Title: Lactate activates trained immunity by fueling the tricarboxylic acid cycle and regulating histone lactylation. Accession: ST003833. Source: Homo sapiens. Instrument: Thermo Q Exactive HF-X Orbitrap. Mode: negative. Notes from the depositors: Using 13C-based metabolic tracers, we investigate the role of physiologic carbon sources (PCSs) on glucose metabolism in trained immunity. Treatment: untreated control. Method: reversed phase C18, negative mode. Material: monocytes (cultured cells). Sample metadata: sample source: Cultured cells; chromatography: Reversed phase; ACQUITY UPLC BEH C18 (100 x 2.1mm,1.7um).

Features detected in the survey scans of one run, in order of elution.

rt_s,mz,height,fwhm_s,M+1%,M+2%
114,462.9871,3.8e3,5,-,-
114,392.9469,2.7e3,8,-,-
115,464.9760,4.8e3,28,-,-
115,402.9758,4.6e3,20,-,-
115,640.1340,3.6e3,11,-,-
115,608.0487,2.1e3,4,59,-
115,516.9475,1.9e3,26,-,-
115,410.9637,1.9e3,17,-,-
116,454.9471,2.5e3,9,-,-
116,456.8472,3.2e3,6,42,-
117,480.9923,2.9e3,22,-,-
117,528.9032,3.9e3,6,-,-
117,512.9296,2.6e3,11,23,64
117,458.8443,3.8e3,6,-,-
117,414.6950,2.4e3,5,-,-
117,440.8337,1.9e3,3,-,-
117,460.8413,1.8e3,4,-,-
118,530.9000,3.3e3,6,-,-
118,450.9603,1.8e3,13,-,-
119,416.6920,2.2e3,6,-,-
120,429.9819,3.0e3,10,-,-
120,446.9704,1.8e3,7,-,-
120,432.9726,7.2e3,10,13,-
120,444.9734,1.9e3,9,-,-
121,634.1377,1.9e3,10,-,-
121,591.0772,3.7e3,14,-,-
122,625.0536,1.1e4,14,-,-
123,603.1307,4.2e3,16,-,-
123,627.0505,3.4e3,9,-,-
123,541.1632,2.5e3,8,-,-
124,633.1345,7.6e3,11,-,-
124,587.0802,5.0e3,11,-,-
124,635.0821,4.4e3,15,33,-
124,588.0674,4.1e3,11,-,-
124,626.0566,2.4e3,9,-,-
124,608.0487,2.3e3,3,67,-
124,573.1122,9.0e3,15,21,-
125,496.9852,4.6e3,5,32,109
125,409.9811,3.5e3,16,-,-
125,490.9966,2.9e3,5,-,-
125,407.1010,2.6e3,12,-,-
125,616.0371,2.1e3,4,68,-
125,611.0589,4.9e3,19,-,-
125,571.1329,4.0e3,5,21,41
125,637.0827,1.9e3,9,-,-
126,550.1656,1.7e4,9,24,-
126,639.1310,1.2e4,5,31,-
126,487.9422,1.0e4,5,-,-
126,392.0890,6.0e3,8,17,-
126,466.9325,5.0e3,6,-,-
126,486.9411,4.5e3,5,-,-
126,471.9318,3.6e3,6,-,-
126,638.1347,3.0e3,5,-,-
126,488.9996,2.7e3,5,-,-
126,392.9470,2.5e3,6,-,-
126,444.7859,2.2e3,7,-,-
126,394.9440,2.1e3,4,-,-
126,536.1318,2.1e3,4,-,-
126,417.0004,2.1e3,4,-,-
126,410.9888,1.9e3,19,-,-
127,490.9418,1.1e4,5,12,-
127,469.9316,5.5e3,5,-,-
127,480.9921,2.6e3,8,-,-
127,468.9309,2.5e3,7,-,-
127,472.9312,8.5e3,6,10,45
127,465.0197,3.3e3,11,-,-
128,488.9408,8.3e3,6,-,-
128,470.9301,6.8e3,5,-,-
128,484.9430,6.4e3,6,-,-
128,496.9568,6.0e3,7,22,-
128,489.9424,5.6e3,5,-,-
128,467.0359,5.1e3,6,-,-
128,402.9758,4.0e3,7,-,-
128,527.0026,3.7e3,6,-,-
128,411.0092,3.1e3,29,-,-
128,566.9193,3.0e3,5,-,-
128,586.1436,2.8e3,6,-,-
128,542.9621,2.7e3,5,-,-
128,453.1443,2.6e3,5,-,-
128,565.9207,2.6e3,5,-,-
128,567.9210,2.3e3,4,-,-
128,438.7877,1.8e3,9,-,-
128,448.0290,7.6e3,6,-,-
128,492.9441,5.0e3,5,-,-
128,568.9204,3.7e3,5,-,-
128,441.7868,2.5e3,8,-,-
128,526.9898,2.1e3,6,-,-
128,402.8700,1.8e3,5,-,-
128,572.1491,2.2e3,9,-,-
129,562.9220,2.3e3,6,-,-
129,604.0862,3.7e3,8,-,-
129,422.8776,3.7e3,10,-,-
130,458.1360,3.6e3,6,-,-
130,440.7853,2.7e3,8,-,-
130,420.8805,3.9e3,9,35,-
130,464.0363,2.8e3,5,-,-
130,442.7847,2.2e3,6,-,-
130,404.8670,1.8e3,8,-,-
131,558.1529,4.9e3,6,24,-
131,446.7830,2.4e3,9,-,-
131,443.7846,1.9e3,10,-,-
132,565.1782,3.5e3,5,-,-
132,634.1210,1.9e3,8,-,-
132,428.0155,3.6e3,6,-,-
132,412.0431,3.4e3,6,-,-
132,444.7864,1.8e3,4,-,-
133,447.1928,5.0e3,6,24,-
135,586.0977,1.3e4,5,20,-
135,402.8414,2.8e3,11,-,-
137,435.8568,3.5e3,17,-,-
140,535.0850,3.6e3,4,46,-
141,429.1272,7.0e3,6,18,-
141,408.8238,2.1e3,8,-,-
143,428.0858,1.1e4,6,-,-
143,507.0593,1.0e4,5,14,9
143,506.0631,2.2e3,7,-,-
145,455.9330,2.5e3,13,-,-
145,459.9100,2.6e3,11,-,-
145,624.9918,1.8e3,9,-,-
146,413.0871,5.2e3,4,-,-
146,391.9570,4.4e3,11,20,-
146,548.1041,3.2e3,4,-,-
149,565.0535,3.2e3,7,-,-
149,565.0013,2.3e3,6,-,-
149,521.1676,1.9e3,6,-,-
149,439.9607,8.9e3,12,-,-
149,486.2324,2.7e3,4,-,-
149,423.9889,2.5e3,3,-,-
149,543.0598,2.1e3,9,-,-
149,458.0995,1.9e3,7,-,-
150,487.0350,2.0e3,9,-,-
150,420.1455,1.9e4,11,23,-
150,553.1285,2.2e3,5,-,-
150,552.1258,1.9e3,4,-,-
151,497.0637,1.5e4,10,25,-
151,438.1066,1.0e4,9,13,-
151,413.1039,8.8e3,9,-,-
151,557.1811,5.0e3,9,19,-
151,588.1117,2.5e3,3,-,-
151,505.9155,2.3e3,12,-,-
151,507.9480,2.1e3,6,-,-
151,402.2004,1.8e3,3,-,-
151,481.0477,7.9e3,9,24,-
151,428.0776,7.0e3,5,-,-
151,427.0810,5.2e3,9,-,-
151,397.1262,3.9e3,9,-,-
151,417.9534,3.3e3,10,-,-
151,446.0665,2.7e3,6,-,-
151,506.0938,2.2e3,5,-,-
151,560.0386,2.2e3,9,-,-
152,616.1398,6.4e3,7,41,-
152,481.0914,5.4e3,10,23,-
152,431.0766,4.1e3,13,-,-
152,417.0522,2.5e3,10,-,-
153,559.0354,8.6e3,10,-,-
153,575.0076,4.9e3,10,-,-
153,495.9308,3.0e3,10,-,-
153,627.0241,2.9e3,11,24,-
153,433.0722,2.2e3,10,-,-
153,440.9640,1.9e3,4,-,-
153,414.1075,1.8e3,10,-,-
154,502.0676,3.4e3,6,-,-
154,493.1714,2.0e3,5,-,-
154,507.9481,1.9e3,5,-,-
155,602.1144,5.6e3,7,35,-
155,392.1029,4.2e3,9,22,-
155,632.2358,1.9e3,4,-,-
155,405.0972,2.7e3,4,-,-
155,488.1103,1.9e3,4,-,-
156,413.0272,2.6e3,4,-,-
156,566.9935,2.6e3,4,-,-
156,483.0400,1.0e4,4,29,-
156,536.1312,7.7e3,3,18,-
156,467.0676,5.8e3,4,-,-
156,473.0112,4.2e3,4,-,-
156,505.0218,2.0e3,4,-,-
156,408.0841,7.8e3,4,-,-
156,451.1028,6.6e3,4,-,-
156,549.0881,6.6e3,3,22,-
156,465.0203,2.7e3,4,-,-
156,551.0271,2.2e3,4,-,-
156,567.1463,2.1e3,3,-,-
156,535.0112,1.9e3,3,-,-
158,401.0305,2.8e3,4,-,-
158,419.0409,4.7e3,4,15,-
158,411.1024,3.6e3,4,-,-
160,399.0546,1.1e4,4,16,9
160,421.0367,3.8e3,4,-,-
160,432.1568,6.6e3,4,14,-
162,392.8516,1.8e3,5,-,-
163,507.1232,3.3e3,4,-,-
163,402.8416,2.4e3,18,-,-
165,414.1544,4.3e3,11,-,-
166,574.2520,2.8e3,3,57,-
166,435.8568,2.4e3,2,-,-
167,630.2773,2.1e3,4,-,-
167,495.1021,6.2e3,3,30,-
167,588.1122,2.3e3,4,-,-
169,418.8140,2.1e3,5,-,-
171,432.2110,4.7e3,5,-,-
171,444.0628,3.6e3,3,-,-
171,523.0367,2.7e3,2,-,-
171,445.0592,1.7e4,5,9,13
171,425.0703,2.0e3,2,-,-
172,390.1349,6.0e3,6,-,-
172,391.1383,3.1e3,4,-,-
172,505.2063,1.9e3,7,-,-
174,418.1299,1.1e4,4,23,-
177,452.1700,2.6e3,6,-,-
177,410.1232,2.3e3,4,-,-
178,458.1805,5.0e3,3,18,-
178,390.9381,3.2e3,6,-,-
178,571.1330,1.1e4,3,20,-
178,424.8725,3.5e3,5,-,-
178,452.8175,2.4e3,6,-,-
178,453.9616,2.2e3,6,-,-
178,496.9160,2.0e3,7,-,-
179,448.0414,2.8e3,2,-,-
180,422.8755,3.8e3,5,-,-
180,406.1743,1.8e3,6,-,-
180,525.9758,9.4e3,5,18,93
180,450.8205,4.3e3,5,-,-
180,497.9684,3.9e3,7,-,-
180,529.9696,3.6e3,4,20,-
180,648.9072,2.8e3,5,-,-
180,412.8469,2.2e3,6,-,-
180,392.9352,3.1e3,6,-,-
180,524.9092,2.5e3,6,-,-
180,646.9099,2.1e3,6,-,-
181,448.8236,2.2e3,5,-,-
181,414.8438,2.7e3,6,-,-
181,498.9131,2.3e3,7,-,-
182,468.1204,3.8e3,4,-,-
182,634.2436,6.3e3,3,27,-
182,522.9124,2.9e3,6,-,-
182,502.1008,2.7e3,4,-,-
182,537.9570,2.4e3,3,-,-
182,535.9602,2.4e3,2,-,-
183,410.1150,2.3e3,3,-,-
183,434.1869,3.9e3,4,30,-
183,397.1725,2.7e3,3,-,-
184,512.1295,5.0e3,4,32,-
184,432.1345,2.6e3,6,32,-
184,422.9671,2.4e3,8,-,-
184,401.0288,6.2e3,7,-,-
184,478.9717,7.5e3,7,16,-
184,611.1403,6.5e3,4,21,-
184,529.1618,2.3e3,3,-,-
184,430.9681,1.9e3,6,-,-
185,392.1509,7.5e3,5,-,-
185,559.1144,3.8e3,5,-,-
185,562.2178,2.3e3,3,-,-
185,497.0694,1.4e4,5,26,-
185,422.1691,1.3e4,5,19,-
185,398.9962,4.5e3,6,-,-
185,637.0585,3.8e3,5,-,-
185,475.1484,3.1e3,5,-,-
185,467.1881,2.7e3,6,-,-
185,476.2371,2.4e3,5,-,-
185,546.9590,2.2e3,7,-,-
185,505.1025,1.9e3,5,-,-
185,456.9646,1.9e3,6,-,-
185,448.9385,1.8e3,7,-,-
186,649.2123,2.4e3,3,-,-
186,462.9998,1.8e3,6,-,-
186,491.1259,8.5e3,5,25,-
186,417.0013,1.0e4,7,19,-
186,575.0869,8.4e3,6,27,-
186,478.1048,5.2e3,6,25,-
186,559.0711,5.0e3,4,31,-
186,476.1718,4.6e3,13,-,-
186,438.0751,4.5e3,4,-,-
186,499.0662,4.2e3,5,-,-
186,446.9949,3.7e3,6,-,-
186,497.1428,3.3e3,5,-,-
186,445.1294,3.1e3,6,26,-
186,494.9441,3.0e3,6,-,-
186,565.1854,3.0e3,3,-,-
186,643.0753,2.5e3,5,-,-
186,516.9260,2.3e3,5,-,-
186,516.0175,2.1e3,3,-,-
186,544.9263,2.1e3,7,-,-
186,428.0230,2.0e3,6,-,-
186,458.2267,2.0e3,3,-,-
186,529.0800,2.0e3,4,-,-
186,607.0238,1.9e3,4,-,-
187,400.9853,2.1e3,7,-,-
187,484.9889,1.9e3,7,-,-
188,572.1170,1.4e4,4,27,-
190,478.5806,3.2e3,3,40,-
191,443.1253,2.2e3,4,-,-
191,629.1176,2.6e3,4,-,-
191,396.1278,4.1e3,4,-,-
193,443.2271,2.1e3,5,-,-
194,427.9352,2.0e3,5,-,-
195,399.9622,2.1e3,6,-,-
196,393.2152,7.0e3,4,20,-
197,470.6212,1.9e3,3,-,-
198,411.1280,9.4e3,4,18,-
199,400.2212,8.4e3,4,27,-
199,604.1749,5.5e3,3,22,-
199,636.1137,4.9e3,3,29,-
199,402.8417,2.3e3,5,-,-
200,401.1511,3.3e3,4,-,-
201,403.0261,3.2e3,3,-,-
202,437.1259,3.3e3,4,-,-
202,399.1452,5.0e3,6,-,-
203,595.1440,1.5e4,4,23,-
203,454.1049,2.5e3,6,-,-
204,487.2530,2.2e3,4,-,-
204,428.1702,2.9e3,4,-,-
206,446.1613,4.1e3,5,-,-
206,474.1562,3.0e3,7,-,-
208,640.3348,2.6e3,6,-,-
208,528.2798,1.9e3,2,-,-
210,393.0377,4.2e3,6,-,-
211,561.2502,3.5e3,3,-,-
212,420.8985,2.7e3,4,-,-
212,490.1955,2.2e3,6,-,-
212,484.8900,4.1e3,3,26,72
212,482.8929,2.7e3,2,35,-
213,418.9016,3.0e3,4,-,-
213,494.0225,2.8e3,3,32,103
213,394.1199,2.2e3,6,-,-
214,430.0309,3.4e3,4,-,-
215,549.1481,5.3e3,3,32,-
215,585.1264,3.2e3,4,30,-
215,447.1898,1.8e3,12,-,-
216,612.3400,1.9e3,3,-,-
216,448.1770,4.5e3,4,26,-
216,410.1502,2.1e3,5,-,-
216,492.1321,2.0e3,4,-,-
217,400.2576,6.1e3,3,18,-
218,408.8240,2.6e3,34,-,-
219,397.9651,3.3e3,4,-,-
219,399.9621,2.8e3,4,-,-
220,410.1149,8.5e3,7,21,-
221,544.1980,2.7e3,7,-,-
221,461.1721,2.2e3,4,-,-
223,404.1395,3.2e3,7,-,-
223,436.0942,3.0e3,3,-,-
223,402.1239,2.2e3,9,-,-
223,420.1343,2.1e3,2,-,-
223,432.1344,1.9e3,4,-,-
223,447.1566,5.0e3,3,-,-
223,490.0155,4.4e3,4,21,-
223,521.9527,3.3e3,4,-,-
223,468.1488,3.0e3,3,-,-
223,478.1872,2.5e3,4,-,-
223,596.7516,2.1e3,4,55,-
223,564.2144,1.9e3,6,-,-
224,462.2104,2.8e3,4,-,-
224,408.0126,1.9e3,4,-,-
224,391.5722,2.7e3,5,-,-
224,407.0962,2.7e3,3,36,-
224,403.1191,2.6e3,4,32,-
224,621.2926,2.3e3,3,-,-
224,416.1396,2.2e3,4,35,-
225,394.1200,1.1e4,4,27,8
225,454.2681,5.6e3,4,33,-
225,468.1368,2.1e3,5,-,-
225,392.1837,1.8e3,4,-,-
225,426.1910,3.4e3,4,26,-
225,499.2532,3.3e3,4,22,-
225,572.3073,1.8e3,4,-,-
226,394.1282,2.4e3,5,-,-
226,606.8177,1.9e3,4,91,-
227,405.1440,1.8e3,7,-,-
229,400.0718,2.3e3,4,-,-
229,578.7522,2.5e3,6,75,-
231,625.2990,2.9e3,3,59,-
231,397.0834,1.8e3,3,-,-
231,610.7858,1.9e3,4,-,-
232,614.3557,3.9e3,4,29,-
232,485.2739,2.2e3,3,-,-
232,494.1363,2.1e3,4,-,-
233,573.3278,3.9e3,4,-,-
233,424.0943,1.8e3,3,-,-
234,408.8240,2.6e3,16,-,-
234,545.2449,1.9e3,3,-,-
235,406.1665,1.8e3,4,-,-
236,480.1206,1.8e3,2,-,-
236,587.3432,4.7e3,3,34,-
237,595.2757,5.1e3,3,37,-
237,405.2154,2.3e3,3,-,-
237,577.7448,2.2e3,4,-,-
238,454.3046,3.0e3,4,-,-
238,417.1790,2.9e3,3,-,-
238,543.2793,4.9e3,3,34,-
239,601.3046,2.6e3,3,-,-
239,472.2424,2.6e3,3,-,-
239,394.1200,2.6e3,4,-,-
239,593.3123,5.2e3,4,70,-
240,555.0244,6.6e3,4,23,-
240,577.0064,3.5e3,4,-,-
240,435.1895,3.0e3,3,-,-
240,476.1716,2.0e3,4,-,-
240,523.0854,7.5e3,4,28,-
240,477.0805,5.5e3,3,17,-
240,509.0175,4.2e3,4,18,-
